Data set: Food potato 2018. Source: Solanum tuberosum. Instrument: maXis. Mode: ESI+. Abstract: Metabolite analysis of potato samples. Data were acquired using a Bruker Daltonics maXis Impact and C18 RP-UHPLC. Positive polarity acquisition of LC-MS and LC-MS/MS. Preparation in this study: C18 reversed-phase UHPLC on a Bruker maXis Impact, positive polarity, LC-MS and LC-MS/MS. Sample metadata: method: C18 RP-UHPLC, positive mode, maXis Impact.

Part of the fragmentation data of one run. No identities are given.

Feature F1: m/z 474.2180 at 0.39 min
- ++++ over 50%: 132.101 163.039
- +++ 15 to 50%: 86.096
- ++ 4 to 15%: 133.060 133.105 139.039 164.041
- + up to 4%: 87.100 116.034 134.044 135.042 145.029 152.058 195.010

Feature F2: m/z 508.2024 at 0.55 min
- ++++ over 50%: 120.081 166.086
- +++ 15 to 50%: 156.077
- ++ 4 to 15%: 121.084 149.061 167.089 197.166 269.158
- + up to 4%: 84.080 103.052 110.071 129.103 196.058 355.272

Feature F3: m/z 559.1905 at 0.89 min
- ++++ over 50%: 188.070
- +++ 15 to 50%: 205.096
- ++ 4 to 15%: 146.059 189.073
- + up to 4%: 132.080 144.080 159.091 163.039 206.099

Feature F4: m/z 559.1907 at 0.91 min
- ++++ over 50%: 188.070
- +++ 15 to 50%: 205.096
- ++ 4 to 15%: 146.059 189.073
- + up to 4%: 132.080 144.080 147.062 159.091 163.038 190.075 206.099

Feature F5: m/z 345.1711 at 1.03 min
- ++++ over 50%: 133.028 183.065
- +++ 15 to 50%: 110.071 125.059 137.060 151.075 165.054
- ++ 4 to 15%: 85.029 110.035 127.037 163.038 166.063 176.079 221.101

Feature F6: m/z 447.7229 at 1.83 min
- ++++ over 50%: 259.117
- +++ 15 to 50%: 284.112 302.123 406.170
- ++ 4 to 15%: 260.121 301.139 303.126 407.173
- + up to 4%: 132.043 168.087 216.111 230.092 285.116 319.150

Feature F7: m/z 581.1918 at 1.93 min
- ++++ over 50%: 287.090
- +++ 15 to 50%: 151.037 271.058 288.093
- ++ 4 to 15%: 133.060 149.058 177.055 265.153 449.138
- + up to 4%: 163.037

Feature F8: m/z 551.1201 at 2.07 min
- ++++ over 50%: 163.037
- +++ 15 to 50%: 429.068
- ++ 4 to 15%: 135.040 145.027 164.041 231.018 249.026 273.027 405.070 411.056
- + up to 4%: 213.003 255.014 393.045 412.061

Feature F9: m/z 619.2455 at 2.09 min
- ++++ over 50%: 163.038 540.003
- +++ 15 to 50%: 265.153 293.184 367.268 393.968 475.991 477.986 529.297 558.012
- ++ 4 to 15%: 222.111 415.969 455.986 530.303

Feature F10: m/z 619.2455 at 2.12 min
- ++++ over 50%: 163.038 540.002
- +++ 15 to 50%: 265.153 293.185 367.268 393.970 455.984 475.990 477.987 529.299 558.013
- ++ 4 to 15%: 222.111 413.976 415.968

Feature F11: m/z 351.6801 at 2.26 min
- ++++ over 50%: 163.038
- +++ 15 to 50%: 135.043 145.027
- ++ 4 to 15%: 117.034 136.075
- + up to 4%: 89.038 107.048 110.071 156.074 164.041

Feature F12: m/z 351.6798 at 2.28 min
- ++++ over 50%: 163.037
- +++ 15 to 50%: 135.042 145.027
- + up to 4%: 110.070 117.031 129.100 130.086 136.075 156.074 164.040

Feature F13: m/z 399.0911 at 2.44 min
- ++++ over 50%: 345.023 363.037
- +++ 15 to 50%: 85.028 121.028 129.099 238.105 254.041 271.056 327.014 346.028
- ++ 4 to 15%: 97.026 145.050 191.025 219.017

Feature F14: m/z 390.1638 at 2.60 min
- ++++ over 50%: 120.080 166.084 222.110
- +++ 15 to 50%: 123.042 179.014 310.209
- ++ 4 to 15%: 84.044 121.082 130.049 164.068 165.051 167.088 223.113 293.184

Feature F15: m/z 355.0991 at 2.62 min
- ++++ over 50%: 163.037
- +++ 15 to 50%: 110.069 129.100 135.043 156.074
- ++ 4 to 15%: 145.026 164.040 187.142 255.141
- + up to 4%: 84.080 86.058 86.096 117.033 269.103

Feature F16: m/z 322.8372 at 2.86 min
- ++++ over 50%: 177.052
- +++ 15 to 50%: 110.069 145.026
- ++ 4 to 15%: 84.082 86.094 120.077 128.116 129.101 136.073 149.059 178.055 248.125 321.190
- + up to 4%: 146.029

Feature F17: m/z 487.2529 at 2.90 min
- ++++ over 50%: 147.041
- +++ 15 to 50%: 173.126 293.097
- ++ 4 to 15%: 110.070 129.102 136.073 148.045 156.075 200.101 201.120
- + up to 4%: 207.062 213.086 269.157 340.194

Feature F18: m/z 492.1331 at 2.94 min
- ++++ over 50%: 147.042
- +++ 15 to 50%: 293.098
- ++ 4 to 15%: 148.045 177.052 294.101
- + up to 4%: 83.048 111.043 119.046 120.079 129.100 145.026 165.054 169.047 213.087

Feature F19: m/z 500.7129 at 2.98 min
- ++++ over 50%: 123.042 222.109 293.182
- +++ 15 to 50%: 130.047 179.013 223.112 463.197
- ++ 4 to 15%: 129.101 165.051 294.187 349.155 376.168 436.192 463.699

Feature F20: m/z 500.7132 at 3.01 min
- ++++ over 50%: 123.042 222.109 293.182
- +++ 15 to 50%: 130.048 179.013
- ++ 4 to 15%: 165.052 223.112 254.081 278.080 294.184 349.153 376.168 463.198 463.699

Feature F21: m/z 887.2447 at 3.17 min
- ++++ over 50%: 271.056
- +++ 15 to 50%: 272.059 725.195
- ++ 4 to 15%: 433.106 726.199 887.245
- + up to 4%: 273.061 434.111 727.201

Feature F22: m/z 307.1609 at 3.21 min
- ++++ over 50%: 145.026 177.051
- +++ 15 to 50%: 117.031
- ++ 4 to 15%: 86.096 146.029 149.057 178.051
- + up to 4%: 110.070 114.088 120.080 131.113 136.066 163.032

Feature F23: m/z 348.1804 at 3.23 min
- ++++ over 50%: 123.042 222.108
- +++ 15 to 50%: 293.180
- ++ 4 to 15%: 112.110 124.045 129.136 137.057 165.051 223.111
- + up to 4%: 84.081 100.074 166.056 221.125 294.183

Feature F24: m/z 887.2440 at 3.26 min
- ++++ over 50%: 271.055
- +++ 15 to 50%: 272.059 433.106 725.194
- ++ 4 to 15%: 434.109 726.198 887.244
- + up to 4%: 273.061 727.201

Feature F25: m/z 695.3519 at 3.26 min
- ++++ over 50%: 693.337 695.352
- +++ 15 to 50%: 222.108 293.181 531.308
- ++ 4 to 15%: 163.036 220.092 223.113 294.184 532.312
- + up to 4%: 221.124 291.164 457.226 513.299

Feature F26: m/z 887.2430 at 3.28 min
- ++++ over 50%: 271.055
- +++ 15 to 50%: 272.059 433.105 725.194
- ++ 4 to 15%: 434.109 726.198 887.243
- + up to 4%: 273.061 727.200

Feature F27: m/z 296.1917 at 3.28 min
- ++++ over 50%: 120.079 129.099
- +++ 15 to 50%: 84.079 103.053
- ++ 4 to 15%: 86.096 121.082 130.102 200.136
- + up to 4%: 139.087 147.043 152.142 224.171 270.176 285.219

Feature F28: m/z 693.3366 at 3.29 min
- ++++ over 50%: 293.180 693.337
- +++ 15 to 50%: 222.108 531.307
- ++ 4 to 15%: 163.035 220.092 223.113 294.185 532.311
- + up to 4%: 164.038 221.122 271.054 455.210 513.296

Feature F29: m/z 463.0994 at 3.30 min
- ++++ over 50%: 271.054
- +++ 15 to 50%: 131.046 272.058
- ++ 4 to 15%: 86.094 120.079 129.098 132.050 136.072 147.042 163.073 295.043
- + up to 4%: 185.009 253.038 321.060

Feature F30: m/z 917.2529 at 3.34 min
- ++++ over 50%: 271.055
- +++ 15 to 50%: 272.058 301.065 433.105 755.204
- ++ 4 to 15%: 434.109 756.208 917.253
- + up to 4%: 273.061 302.069 463.115 757.210

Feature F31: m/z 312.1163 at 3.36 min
- ++++ over 50%: 145.025 177.050
- +++ 15 to 50%: 117.031 149.056
- ++ 4 to 15%: 146.028 178.054
- + up to 4%: 89.036 118.035 134.032 135.040 147.031 150.061 162.051

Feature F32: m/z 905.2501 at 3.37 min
- ++++ over 50%: 147.040 289.064 293.096
- +++ 15 to 50%: 121.026 271.054 290.068
- ++ 4 to 15%: 148.044 213.087 272.058 275.085 294.099 313.064 433.104 725.193

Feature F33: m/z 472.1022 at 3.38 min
- ++++ over 50%: 147.040 345.021 363.031
- +++ 15 to 50%: 129.098 174.083 254.039 271.052
- ++ 4 to 15%: 121.026 177.049 295.045 301.064 327.011 349.057 387.035

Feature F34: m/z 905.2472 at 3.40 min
- ++++ over 50%: 147.040 271.054 289.063 293.095
- +++ 15 to 50%: 121.025 275.084
- ++ 4 to 15%: 148.044 272.057 276.089 290.066 294.099 433.101 725.188 865.452

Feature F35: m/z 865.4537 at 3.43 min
- ++++ over 50%: 865.453
- +++ 15 to 50%: 129.099
- ++ 4 to 15%: 147.040 147.071 185.160 246.138 271.054 283.052 287.048 412.093 456.270 570.316 742.892 759.380

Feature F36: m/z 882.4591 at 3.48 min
- ++++ over 50%: 882.459
- ++ 4 to 15%: 271.053
- + up to 4%: 147.039 272.055 293.095 301.061 433.101 725.190 866.464 867.475

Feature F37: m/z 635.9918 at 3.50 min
- ++++ over 50%: 129.098 147.072
- +++ 15 to 50%: 84.078 86.094 120.077 130.046 183.145 185.159 201.117 229.112 276.159 326.161 491.248 502.286

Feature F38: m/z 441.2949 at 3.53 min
- ++++ over 50%: 185.159 213.153
- +++ 15 to 50%: 86.094 116.067 229.148
- ++ 4 to 15%: 186.163 214.157 230.151
- + up to 4%: 72.079 87.097 117.069 129.098 269.116 326.234

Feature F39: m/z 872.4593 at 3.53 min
- ++++ over 50%: 872.459
- +++ 15 to 50%: 129.098 868.470 869.473
- ++ 4 to 15%: 147.072 185.160 246.138 456.269 502.282 570.309 766.387 766.887 799.429 799.928

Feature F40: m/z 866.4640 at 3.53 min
- ++++ over 50%: 866.464

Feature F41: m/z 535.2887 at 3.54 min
- ++++ over 50%: 120.077 129.099 183.107 201.116
- +++ 15 to 50%: 86.095 136.071 147.071 147.108 157.128 169.127 175.067 197.123 207.107 248.152

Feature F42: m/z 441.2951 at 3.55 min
- ++++ over 50%: 185.159 213.154
- +++ 15 to 50%: 86.094 116.067 229.149
- ++ 4 to 15%: 72.079 186.163 214.156
- + up to 4%: 87.097 117.071 129.098 136.071 230.151 326.234

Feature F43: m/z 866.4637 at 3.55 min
- ++++ over 50%: 866.464
- + up to 4%: 129.099 271.052 863.448 863.955 864.458

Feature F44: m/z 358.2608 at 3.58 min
- ++++ over 50%: 86.094
- +++ 15 to 50%: 199.176
- ++ 4 to 15%: 129.099 132.097 200.178 227.169 245.178
- + up to 4%: 120.078 121.087 136.075

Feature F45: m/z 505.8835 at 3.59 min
- ++++ over 50%: 129.099
- +++ 15 to 50%: 86.095 110.068 120.078 136.072
- ++ 4 to 15%: 84.078 102.051 104.050 130.099 146.059 183.148 232.123 233.124 275.115

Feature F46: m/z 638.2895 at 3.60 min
- ++++ over 50%: 222.106 293.178 456.236 474.247
- +++ 15 to 50%: 294.180 457.233 475.249 638.289
- ++ 4 to 15%: 123.040 223.109 236.121 458.229
- + up to 4%: 165.051 476.252

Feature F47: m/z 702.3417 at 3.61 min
- ++++ over 50%: 183.144 230.070 326.162 587.811
- +++ 15 to 50%: 129.098 130.046 147.072 185.050 211.138 327.122 327.164 502.286 555.226 588.311

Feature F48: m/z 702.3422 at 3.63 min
- ++++ over 50%: 129.098 183.144 230.071 326.161
- +++ 15 to 50%: 130.046 147.073 211.138 229.114 233.123 327.120 327.170 363.182 587.811 588.314

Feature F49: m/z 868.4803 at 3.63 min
- ++++ over 50%: 868.480
- +++ 15 to 50%: 866.466

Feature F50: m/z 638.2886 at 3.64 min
- ++++ over 50%: 222.107 293.176 396.218 456.236 474.246
- +++ 15 to 50%: 129.099 396.722 457.232 475.254 638.288
- ++ 4 to 15%: 86.095 136.071 223.108 294.180

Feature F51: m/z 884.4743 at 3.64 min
- ++++ over 50%: 884.475
- ++ 4 to 15%: 271.052
- + up to 4%: 147.039 272.056 433.101 725.188 882.457

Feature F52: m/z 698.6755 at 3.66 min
- ++++ over 50%: 129.098 633.355
- +++ 15 to 50%: 110.067 120.078 136.073 157.092 187.139 239.110 317.181 317.681 355.203 634.361
- ++ 4 to 15%: 86.095 695.341

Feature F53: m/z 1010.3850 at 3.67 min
- ++++ over 50%: 110.068 209.097 324.122 1010.385
- +++ 15 to 50%: 120.078 147.040 159.086 181.104 271.054 293.094 306.113 383.066 966.355 1005.639

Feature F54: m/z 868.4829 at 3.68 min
- ++++ over 50%: 868.483
- + up to 4%: 866.466

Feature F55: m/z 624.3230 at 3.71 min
- ++++ over 50%: 622.013
- ++ 4 to 15%: 120.078 166.082 253.112 477.977 539.992
- + up to 4%: 129.099 185.160 187.103 326.164 393.961 475.983 558.004 570.313

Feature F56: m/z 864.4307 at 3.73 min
- ++++ over 50%: 185.160 213.155 701.816 702.318
- +++ 15 to 50%: 110.068 227.096 326.163 326.236 563.206 702.820 758.356 758.857 862.431 864.430

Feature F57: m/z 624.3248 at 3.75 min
- ++++ over 50%: 622.014
- ++ 4 to 15%: 539.993
- + up to 4%: 331.945 393.962 413.966 415.964 455.977 475.983 477.978 540.995 558.004

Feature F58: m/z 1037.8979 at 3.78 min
- ++++ over 50%: 249.092 435.153 1037.897
- +++ 15 to 50%: 221.098 320.128
- ++ 4 to 15%: 159.088 250.095 436.156 994.373 1019.138 1019.393 1033.393 1033.643 1033.893

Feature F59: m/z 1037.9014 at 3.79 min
- ++++ over 50%: 221.099 249.094 435.155 1037.901
- +++ 15 to 50%: 159.088 320.131 436.158
- ++ 4 to 15%: 110.069 120.078 130.063 250.096 1019.144 1033.395 1033.650

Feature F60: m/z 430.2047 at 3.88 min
- ++++ over 50%: 123.042 222.110
- +++ 15 to 50%: 165.052 293.182
- ++ 4 to 15%: 84.045 84.080 110.069 112.113 124.045 136.073 137.058 223.113 428.308
- + up to 4%: 294.188

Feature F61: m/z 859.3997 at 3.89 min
- ++++ over 50%: 677.344 695.355 859.401
- +++ 15 to 50%: 222.109 678.344 696.359
- ++ 4 to 15%: 120.078 293.179 300.152 431.185 514.285 613.291 679.347 697.356

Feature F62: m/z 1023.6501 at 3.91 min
- ++++ over 50%: 221.101 249.095 435.156 1023.649
- +++ 15 to 50%: 320.130 436.164
- ++ 4 to 15%: 70.066 110.070 120.080 130.062 136.075 159.090 183.147 250.098

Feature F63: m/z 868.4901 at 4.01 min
- ++++ over 50%: 868.491
- + up to 4%: 866.474

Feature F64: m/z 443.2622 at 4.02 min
- ++++ over 50%: 398.335
- +++ 15 to 50%: 399.338
- ++ 4 to 15%: 85.027 400.343
- + up to 4%: 71.048 129.053 147.062

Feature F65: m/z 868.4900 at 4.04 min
- ++++ over 50%: 868.490
- + up to 4%: 868.885 868.985

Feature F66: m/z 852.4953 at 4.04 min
- ++++ over 50%: 852.497
- ++ 4 to 15%: 850.479

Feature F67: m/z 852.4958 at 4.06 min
- ++++ over 50%: 852.496
- + up to 4%: 850.479

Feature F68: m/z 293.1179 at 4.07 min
- ++++ over 50%: 85.027 111.042 129.052 153.051
- +++ 15 to 50%: 83.048 171.064
- ++ 4 to 15%: 95.046 97.064 99.043 109.024 125.058 127.038 137.057 147.063

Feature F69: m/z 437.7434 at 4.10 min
- ++++ over 50%: 398.335
- +++ 15 to 50%: 399.338
- ++ 4 to 15%: 85.027 129.054 400.343 437.745
- + up to 4%: 71.049 83.046 110.069 136.073 147.061

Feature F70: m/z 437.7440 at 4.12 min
- ++++ over 50%: 398.335
- +++ 15 to 50%: 136.075 399.342 437.742
- ++ 4 to 15%: 72.081 84.047 85.025 119.047 129.053 129.101 163.143

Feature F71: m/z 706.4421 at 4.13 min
- ++++ over 50%: 704.427 706.440
- ++ 4 to 15%: 129.100
- + up to 4%: 84.080 110.069 120.079 136.073 156.073 217.132 263.135 326.166 327.169 362.200 688.356

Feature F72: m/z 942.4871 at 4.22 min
- ++++ over 50%: 938.497 939.499
- +++ 15 to 50%: 940.501 942.488
- ++ 4 to 15%: 129.100 218.147 894.507 895.513
- + up to 4%: 120.079 173.126 201.121 344.190 478.294 821.480

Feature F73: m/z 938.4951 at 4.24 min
- ++++ over 50%: 938.496
- ++ 4 to 15%: 894.513 935.470 935.971
- + up to 4%: 129.100 163.058 173.127 201.120 218.147 344.193 383.322 895.514 936.474 936.969

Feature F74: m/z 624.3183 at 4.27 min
- ++++ over 50%: 622.020
- ++ 4 to 15%: 539.999
- + up to 4%: 129.100 173.125 245.125 331.950 393.964 413.971 415.967 455.982 475.987 477.984 540.999 558.008

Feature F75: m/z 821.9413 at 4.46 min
- ++++ over 50%: 120.079 229.115 276.130 357.171 375.182 455.250 584.333 821.944
- +++ 15 to 50%: 129.101 185.163 405.173 504.785 522.248 763.905

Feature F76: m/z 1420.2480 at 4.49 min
- ++++ over 50%: 1420.247
- +++ 15 to 50%: 360.184
- ++ 4 to 15%: 116.069 129.101 187.142 217.134 245.127 447.219 1065.175 1065.449 1372.226 1381.576 1381.891 1414.579

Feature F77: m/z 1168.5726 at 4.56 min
- ++++ over 50%: 228.130 542.250 673.378 772.442 900.501 999.570 1168.568
- +++ 15 to 50%: 357.172 487.318 674.381 901.502 1000.571 1112.651 1113.654

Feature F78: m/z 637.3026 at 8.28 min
- ++++ over 50%: 581.241
- +++ 15 to 50%: 337.022 393.084 525.178 582.243 637.302
- ++ 4 to 15%: 147.116 239.045 394.087 469.117 526.182 583.243
- + up to 4%: 295.110 338.027

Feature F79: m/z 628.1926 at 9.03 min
- ++++ over 50%: 299.060 355.069
- +++ 15 to 50%: 223.062 225.043 285.008 300.061 356.068 357.067 359.026 371.102
- ++ 4 to 15%: 224.062 266.998 281.051 286.009

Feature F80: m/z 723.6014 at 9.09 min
- ++++ over 50%: 723.600
- + up to 4%: 365.107 504.738

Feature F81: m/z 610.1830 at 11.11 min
- ++++ over 50%: 299.062 355.070
- +++ 15 to 50%: 149.044 239.093 285.011 356.068 357.066 418.997
- ++ 4 to 15%: 167.056 221.085 240.095 281.051 300.063 415.039

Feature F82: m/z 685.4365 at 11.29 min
- ++++ over 50%: 685.437

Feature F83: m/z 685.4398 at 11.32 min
- ++++ over 50%: 685.436

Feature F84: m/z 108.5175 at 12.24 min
- ++++ over 50%: 57.937 88.004 97.010 99.950 101.948 102.956
- +++ 15 to 50%: 90.947
